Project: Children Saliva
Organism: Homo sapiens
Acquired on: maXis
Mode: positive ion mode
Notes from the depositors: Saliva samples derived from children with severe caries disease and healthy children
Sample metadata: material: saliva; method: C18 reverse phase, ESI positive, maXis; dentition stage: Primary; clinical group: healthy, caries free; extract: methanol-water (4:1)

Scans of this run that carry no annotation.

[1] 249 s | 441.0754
95.0486:209 187.0220:201 189.0200:130 200.9888:93 202.9946:110 223.0991:170 239.1127:86 268.0767:121 287.0433:145 335.1779:128 346.2081:134 366.8034:79 425.2238:37 441.0807:999

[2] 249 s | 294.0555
115.9583:172 192.0768:405 199.9810:290 252.8927:240 271.1159:261 277.2286:290 294.0575:999

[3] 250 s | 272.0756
110.1003:90 123.0807:87 131.0634:78 136.0760:36 141.0028:101 167.0139:627 188.1077:105 195.1022:96 204.0981:119 205.1023:87 210.0547:50 217.1164:98 231.2794:25 239.2354:97 252.0720:206 253.1857:96 254.0818:132 270.0493:40 270.0778:81 270.2039:158 272.0766:999

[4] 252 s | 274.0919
83.0204:60 104.0649:67 107.0454:64 109.0074:63 120.0531:66 120.0779:36 167.0142:203 184.0433:103 187.0187:93 204.1000:44 206.1206:59 228.0427:37 232.9804:41 234.9513:46 249.8684:49 253.0799:69 254.0820:120 254.1386:57 254.2491:36 272.0928:403 274.0903:999

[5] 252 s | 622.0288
191.9520:88 245.9343:44 255.1523:40 263.9484:46 272.9468:40 274.9297:105 284.0571:45 288.8120:36 331.9529:80 336.9482:36 337.0922:55 351.0333:41 376.8182:39 393.9649:78 399.1800:42 411.9892:44 413.9739:115 414.9488:36 455.9976:48 461.0435:52 475.9907:49 533.3501:38 540.0051:150 564.1183:43 570.9266:40 593.7858:37 619.4399:39 622.0283:999

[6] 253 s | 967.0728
161.0915:41 196.9500:55 249.9208:31 283.1808:50 299.9278:35 321.9426:32 324.9508:32 339.9355:30 344.9192:33 401.9680:35 418.9868:29 503.0892:29 565.9614:71 633.9438:29 640.0034:31 656.9933:50 677.9777:53 678.9874:40 727.1807:41 747.7442:29 776.3677:30 789.9999:104 854.7960:30 870.0809:32 922.0131:999 923.0117:143 924.0258:37 925.6902:38

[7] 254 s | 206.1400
126.0939:192 130.0087:289 165.1416:207 171.1150:162 184.9659:219 190.0982:169 206.1367:999

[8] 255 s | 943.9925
231.9530:54 312.0872:105 499.8338:174 522.7663:134 537.8954:84 583.3508:119 606.9092:77 613.9218:147 641.9025:117 678.8717:27 697.6620:75 700.8086:126 727.8509:84 748.9460:113 752.7968:54 785.0464:94 826.0881:163 830.6838:109 844.9927:69 848.1991:92 892.2748:40 898.3073:115 902.9190:101 904.8150:84 914.6875:140 922.0038:84 924.3325:48 943.9932:999

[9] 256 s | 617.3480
165.0879:185 166.0875:40 177.0868:328 178.0924:72 181.0868:53 195.1019:323 197.1036:59 207.0991:482 253.1365:39 271.1535:223 273.9919:34 283.1209:48 283.1518:372 283.1857:52 315.1762:59 329.2014:37 335.2549:51 359.2046:278 360.2065:98 377.2044:35 403.1249:36 521.2575:44 525.3044:45 553.3001:52 569.1978:58 585.3224:999 586.3254:384 587.3270:51

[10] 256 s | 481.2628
117.0779:154 177.0892:888 191.1030:281 207.0974:999 253.1365:138 254.1387:149 254.8688:173 267.1097:125 283.1491:387 298.0839:124 301.1616:125 313.2703:136 329.1436:124 329.2021:318 359.2054:663 359.4261:187 359.6865:111 377.2173:262 381.0977:133 384.2368:125 389.2148:313 394.2356:122 409.2275:124 437.0159:156 438.8394:120 461.2330:120 479.1712:129 479.2318:138

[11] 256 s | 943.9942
172.0653:157 234.0210:150 339.2198:62 379.1983:124 409.7473:97 456.7472:54 472.0409:64 487.8486:96 547.0892:45 582.1716:74 626.9658:70 672.7571:84 720.4923:96 819.7261:74 824.3347:66 943.9918:999

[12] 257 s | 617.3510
163.0695:135 163.1276:200 165.0878:161 177.0955:667 195.0958:388 202.9100:149 207.0969:999 253.1333:178 265.0834:200 269.1354:306 272.1476:171 283.1553:479 285.9957:231 315.1799:763 345.8004:144 352.0289:195 359.1956:195 390.9867:144 415.1571:241 432.1906:195 455.1303:176 519.3082:135 523.2719:164 528.0452:132 555.0258:130 585.3251:440 586.3409:190 592.9899:164
